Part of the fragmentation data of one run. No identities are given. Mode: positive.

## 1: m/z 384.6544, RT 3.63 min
  Peak m/z    rel_int
---------------------
   127.032         69
   131.041         66
   153.072         85
   181.074         66
   194.071         66
   203.037        123
   207.990         99
   219.013        125
   223.097        125
   226.042         69
   229.074         83
   254.034         87
   259.073         97
   263.080         66
   271.086         73
   283.038         71
   288.081         95
   300.113         73
   307.166        116
   335.098         66
   345.102        102
   346.210         71
   361.859        111
   363.143        232
   367.276         92
   378.101         76
   382.200         83
   384.653       1000

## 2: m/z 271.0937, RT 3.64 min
  Peak m/z    rel_int
---------------------
    97.988         69
   110.048         78
   129.068         81
   142.030         59
   145.093         97
   175.097         78
   191.028         59
   203.175         53
   210.096         44
   219.063         53
   221.069         94
   226.085        128
   230.970         41
   243.107        181
   245.108         91
   245.956         50
   247.948         53
   263.002         91
   271.094       1000

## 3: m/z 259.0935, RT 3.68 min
  Peak m/z    rel_int
---------------------
   121.916         35
   145.042         49
   159.065         45
   165.059         33
   170.053         39
   175.037         41
   184.077         54
   186.057         52
   187.063         97
   189.055         55
   201.050         68
   202.085         42
   205.045         58
   214.048         56
   215.056        199
   216.064         44
   217.048         53
   217.094         33
   226.121        114
   227.072         60
   228.068         38
   229.050        209
   230.080         41
   243.019         40
   243.051        799
   244.054        116
   252.948         35
   259.092       1000

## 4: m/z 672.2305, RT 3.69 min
  Peak m/z    rel_int
---------------------
   162.063         86
   241.191        117
   257.081         76
   355.121         86
   376.662        110
   395.191        122
   413.206         88
   421.169        104
   437.200        109
   455.205        186
   457.190        185
   463.177        143
   471.206         96
   481.193        113
   499.197        228
   507.157         86
   543.201        100
   545.197        380
   585.198        110
   587.218        126
   604.219        120
   621.225        146
   622.214         93
   631.209        290
   632.209        161
   649.217       1000
   650.210        270
   672.224         80

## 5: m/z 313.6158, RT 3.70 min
  Peak m/z    rel_int
---------------------
   116.983        240
   133.062        288
   134.994        394
   142.050        298
   149.066        384
   161.131        509
   163.046        317
   180.066        269
   196.063        298
   198.070        259
   199.038        279
   227.106        250
   229.285        346
   233.074        288
   243.136        279
   245.107        269
   249.092        269
   250.105        442
   259.109        259
   263.095        577
   268.123        288
   272.099       1000
   280.120        356
   284.093        308
   292.102        250
   303.085        356
   311.114        308
   312.084        308

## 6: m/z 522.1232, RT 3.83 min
  Peak m/z    rel_int
---------------------
   171.045         25
   189.049         25
   203.059         26
   228.065         60
   230.042         23
   231.051        115
   245.080         64
   267.058         81
   274.069       1000
   275.073        164
   277.176        108
   522.126        515

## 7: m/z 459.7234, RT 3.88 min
  Peak m/z    rel_int
---------------------
   145.074         13
   235.066         12
   243.116         12
   266.132         17
   269.138         12
   271.137         15
   281.082         12
   282.122         13
   289.080         14
   311.110         12
   314.148         15
   323.145         31
   325.155         12
   326.148         14
   353.673         26
   354.163         27
   377.785         12
   389.195         23
   396.188         29
   407.206         12
   410.713         23
   439.672         15
   445.728         25
   446.224         27
   453.733         15
   457.126         13
   457.210         12
   459.723       1000

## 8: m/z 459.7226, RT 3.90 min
  Peak m/z    rel_int
---------------------
   177.063         14
   203.071         11
   229.093         14
   247.115         15
   266.134         16
   269.072         14
   272.139         14
   279.126         15
   304.137         12
   318.149         22
   327.150         14
   339.152         21
   348.161         18
   353.665         46
   360.671         22
   379.115         12
   389.191         44
   396.187         18
   396.696         16
   397.199         19
   410.203         32
   411.204         16
   424.697         14
   445.724         62
   446.226         27
   457.146         15
   458.168         19
   459.722       1000

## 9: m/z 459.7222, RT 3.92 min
  Peak m/z    rel_int
---------------------
   116.059         15
   159.116         13
   192.081         11
   207.101         15
   221.110         15
   232.119         11
   233.081         12
   238.096         16
   247.114         13
   261.122         11
   313.140         18
   315.662         19
   316.170         15
   326.096         15
   326.139         14
   336.160         14
   360.669         12
   366.656         14
   375.170         15
   388.687         18
   389.188         12
   396.192         20
   410.200         22
   415.202         15
   445.722         62
   446.229         31
   446.725         13
   459.724       1000

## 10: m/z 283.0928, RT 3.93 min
  Peak m/z    rel_int
---------------------
   131.049         52
   153.070         45
   154.071         64
   156.077        182
   158.992         52
   168.081         53
   173.109         39
   181.065         50
   181.084         94
   182.052         44
   184.075         99
   186.096         44
   195.107         39
   196.115         45
   198.089         97
   201.007        100
   213.039        308
   213.984         52
   220.091         49
   222.184         55
   237.111         69
   240.132         81
   254.896         52
   262.079         50
   262.955         42
   264.067         52
   268.125         64
   283.095       1000

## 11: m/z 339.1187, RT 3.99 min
  Peak m/z    rel_int
---------------------
   134.105         33
   149.054         32
   154.075         39
   162.084         41
   186.100         36
   192.084         42
   197.083         42
   199.108         45
   214.767         39
   219.083         36
   231.036         37
   273.101         57
   275.116         31
   279.059         32
   282.095        220
   282.987         36
   283.098         72
   284.054         33
   285.099         36
   285.152         31
   292.115         32
   294.100         92
   320.111         42
   321.111         88
   326.109         36
   337.066         63
   337.103        503
   339.118       1000

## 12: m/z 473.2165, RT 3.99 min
  Peak m/z    rel_int
---------------------
   133.065        200
   133.098        144
   145.066        108
   145.100        116
   149.100        120
   161.058        669
   173.058        131
   175.072        127
   175.111        138
   187.077        168
   189.132        116
   201.087        114
   204.190        114
   205.047        144
   253.157        131
   262.098        112
   305.123        118
   341.211        110
   349.183        148
   369.198        209
   383.181        114
   393.197        142
   425.202        264
   426.202        123
   427.206        219
   428.221        138
   471.197        688
   473.219       1000

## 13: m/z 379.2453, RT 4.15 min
  Peak m/z    rel_int
---------------------
   105.066         33
   143.087         32
   157.017         33
   173.129         35
   175.111         35
   179.076         41
   183.115         33
   187.053         48
   215.066         36
   228.022         35
   231.062         42
   235.947         45
   265.055         46
   277.176        438
   278.150         42
   278.184         65
   279.040         52
   291.160         35
   298.090         44
   309.080         35
   320.121         51
   347.153         35
   351.155         51
   351.660         49
   361.128         39
   372.895         41
   377.173         38
   379.245       1000

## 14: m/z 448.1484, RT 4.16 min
  Peak m/z    rel_int
---------------------
    95.048         69
   152.983         86
   158.993        152
   177.004         82
   182.995         86
   185.096         70
   189.005        194
   195.074         70
   201.006        174
   219.016        150
   237.030         83
   248.110         85
   256.096        106
   261.030        140
   263.146        114
   279.033        216
   280.110         79
   315.114        118
   324.125        115
   341.218         85
   353.159         86
   396.144       1000
   396.336         75
   397.142        278
   405.146        173
   417.656        124
   426.153        819
   426.655        483

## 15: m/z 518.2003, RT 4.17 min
  Peak m/z    rel_int
---------------------
   105.032        263
   224.105       1000
   225.107        145
   226.112         30
   242.115        518
   243.121        104
   274.067         24

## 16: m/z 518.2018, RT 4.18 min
  Peak m/z    rel_int
---------------------
   105.033        262
   115.034         20
   133.050         30
   161.064         23
   201.052         21
   224.106       1000
   225.109        142
   242.117        380
   243.122         74
   518.203         20

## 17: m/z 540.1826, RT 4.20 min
  Peak m/z    rel_int
---------------------
   135.040         58
   184.068         50
   196.099         48
   202.170         39
   204.090         43
   244.110         40
   277.114         61
   299.128         39
   317.084        185
   318.073         44
   322.046         39
   345.134         55
   366.061         59
   408.161         48
   426.151         50
   426.662         45
   433.484         40
   497.214         46
   500.261         40
   502.661         58
   502.729         45
   503.328         43
   519.007         54
   519.496         46
   529.668         40
   530.997         44
   537.223         46
   540.185       1000

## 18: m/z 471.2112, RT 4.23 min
  Peak m/z    rel_int
---------------------
    97.067         21
   129.056         20
   159.081         21
   161.060         42
   169.088         21
   175.073         19
   187.074         51
   187.100         22
   201.088         26
   203.068         30
   213.088         19
   227.087         87
   228.092         27
   237.128         18
   245.136         34
   247.105         21
   267.118         62
   297.149         19
   349.174         24
   369.203         35
   383.179         21
   413.196         42
   425.190         65
   427.209         63
   428.214         21
   456.210         18
   469.265         46
   471.217       1000

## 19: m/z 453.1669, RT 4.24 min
  Peak m/z    rel_int
---------------------
   107.048         78
   120.075         74
   127.034         72
   131.045         74
   167.087         65
   178.059         59
   192.065         63
   207.072         78
   216.946        139
   239.945         84
   243.105         63
   257.032         65
   281.098         70
   334.104         88
   351.092         78
   358.135         65
   376.139        100
   377.064         84
   377.116        172
   393.150         94
   399.084         61
   405.109         68
   407.160        254
   408.157        115
   432.214         90
   447.058         82
   451.173         86
   453.166       1000

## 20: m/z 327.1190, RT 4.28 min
  Peak m/z    rel_int
---------------------
    81.035         19
    97.994         34
   147.078         21
   157.033         24
   169.064         27
   189.060         21
   197.971         19
   202.067         26
   202.088         22
   219.172         23
   225.075         25
   231.879         21
   238.084         44
   239.071         55
   239.141         21
   246.097         20
   262.117         33
   271.099         67
   273.088         22
   281.079         55
   282.794         23
   285.115         43
   291.099        127
   295.119         43
   303.105         35
   307.118         22
   314.114         25
   327.119       1000

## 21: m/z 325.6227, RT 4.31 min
  Peak m/z    rel_int
---------------------
    95.048        144
    97.992        152
   157.098        149
   184.069        202
   185.132        139
   207.082        204
   211.078        137
   215.074        164
   221.081        147
   229.079        289
   233.083        279
   236.092        157
   238.082        321
   242.084        202
   251.093        279
   255.063        179
   260.098        281
   261.082        142
   272.105        206
   273.082        221
   281.113        284
   282.096        567
   285.099        169
   291.095       1000
   293.831        159
   294.094        174
   303.105        336
   314.113        211

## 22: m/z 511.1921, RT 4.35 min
  Peak m/z    rel_int
---------------------
   147.045        624
   161.056        369
   175.071        192
   203.071        743
   211.103        201
   213.093        233
   268.061        239
   289.051        192
   339.193        236
   341.211        203
   351.198        198
   366.099        423
   367.186        290
   369.202        537
   385.195        396
   409.204        222
   411.214        274
   413.198        352
   429.226        209
   430.229        236
   471.201        228
   471.236        244
   473.212        317
   491.225        528
   492.225        303
   508.252        490
   509.244        512
   511.196       1000

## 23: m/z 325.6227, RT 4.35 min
  Peak m/z    rel_int
---------------------
   176.058        266
   184.089        163
   196.074        197
   205.115        167
   207.081        187
   207.116        271
   208.075        167
   222.099        202
   225.098        236
   228.071        163
   234.089        325
   237.160        217
   239.066        246
   239.112        256
   243.099        719
   247.102        167
   252.103       1000
   268.061        241
   272.797        192
   282.093        428
   285.116        241
   291.101        517
   294.099        167
   295.109        232
   297.352        172
   303.111        360
   315.114        172
   324.080        202

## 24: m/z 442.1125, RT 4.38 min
  Peak m/z    rel_int
---------------------
   148.857         43
   169.093         41
   177.057         44
   209.126         38
   237.097         43
   264.058         65
   268.042         40
   277.174         38
   284.053         87
   290.077         41
   294.078         60
   298.061         51
   306.072         44
   310.074        163
   317.189         44
   319.147         44
   320.061         93
   340.113        176
   341.121        125
   359.061         44
   370.182         40
   373.135         40
   376.905         38
   378.135         42
   380.108        240
   381.125         40
   424.108         72
   442.114       1000

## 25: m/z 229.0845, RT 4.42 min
  Peak m/z    rel_int
---------------------
   131.084         37
   139.053         39
   149.133         49
   159.080         46
   163.941        105
   170.062         61
   175.039        112
   176.043         29
   179.078         27
   184.075         41
   185.062         34
   186.068         30
   193.076         29
   201.094         42
   204.965         25
   209.015         29
   211.055         44
   212.076         29
   214.062         84
   216.112         54
   226.990         35
   229.084       1000

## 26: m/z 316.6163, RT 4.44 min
  Peak m/z    rel_int
---------------------
    95.013        179
   149.058        149
   150.061        160
   163.009         79
   180.086         72
   190.069         66
   191.075         72
   194.107         77
   199.058        125
   212.051        112
   216.107         68
   220.081         74
   228.062         70
   229.099         70
   248.089         88
   249.108        123
   251.095        214
   252.103        149
   252.148        129
   264.032         70
   268.098         72
   273.086        258
   282.094       1000
   283.102        245
   292.121         83
   294.102        383
   295.110         79
   305.114        151

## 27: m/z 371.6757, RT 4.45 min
  Peak m/z    rel_int
---------------------
   135.040         42
   156.046         29
   201.088         30
   201.106         29
   207.061         27
   207.106         34
   240.070         29
   240.123         33
   250.108         32
   256.101         42
   258.097         37
   266.118         39
   269.106         31
   272.116         30
   276.131         35
   280.952         42
   286.072         30
   314.151         33
   327.153         30
   328.152         90
   340.658        152
   341.156         35
   349.661        144
   350.155         41
   353.668         35
   362.671         28
   363.164         31
   371.677       1000

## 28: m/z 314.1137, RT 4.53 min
  Peak m/z    rel_int
---------------------
    81.027        149
    95.008        160
   107.039         96
   149.054        302
   181.093        220
   191.036         96
   193.098        152
   197.072        113
   202.022        103
   213.071         99
   215.097        110
   225.075        160
   230.110        145
   234.081        195
   237.048        131
   246.078        110
   246.110        113
   259.086        227
   263.104         96
   282.091       1000
   285.098         96
   289.095        135
   290.681        135
   294.100        152
   298.111        106
   299.124        138
   305.274        113
   306.114        113

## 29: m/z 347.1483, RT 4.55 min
  Peak m/z    rel_int
---------------------
   156.091        106
   163.074         69
   176.036         66
   179.073         72
   189.054         72
   193.124         69
   214.124        127
   219.029        570
   230.103         82
   231.033        109
   231.060        345
   232.071         69
   245.076        273
   253.080         82
   273.073        183
   274.023         69
   282.085        109
   287.077        119
   287.130         93
   289.036        117
   300.097         93
   300.239         74
   304.079         77
   322.084         72
   322.177         77
   323.121         69
   329.137        125
   347.150       1000

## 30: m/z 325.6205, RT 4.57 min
  Peak m/z    rel_int
---------------------
   132.039        121
   178.038        113
   205.056        142
   219.105        113
   229.051        110
   233.002        124
   241.112        106
   242.036        128
   247.095        128
   255.065        135
   260.114        106
   271.095        390
   272.096        145
   273.060        365
   281.967        142
   282.065        631
   283.071        128
   283.096        124
   291.073       1000
   291.793        113
   292.069        103
   294.074        135
   296.045        121
   302.038         99
   303.060        124
   303.099        192
   305.097        145
   319.045        149

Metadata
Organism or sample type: Citrus sinensis
Mass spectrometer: maXis 4G
Preparation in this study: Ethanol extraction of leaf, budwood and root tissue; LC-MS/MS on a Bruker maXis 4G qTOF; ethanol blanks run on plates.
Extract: ethanol
Genotype: rootstock Swingle
Material: Budwood
Strain: Valencia scion
Setting: orchard grove
Disease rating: 3
Dataset: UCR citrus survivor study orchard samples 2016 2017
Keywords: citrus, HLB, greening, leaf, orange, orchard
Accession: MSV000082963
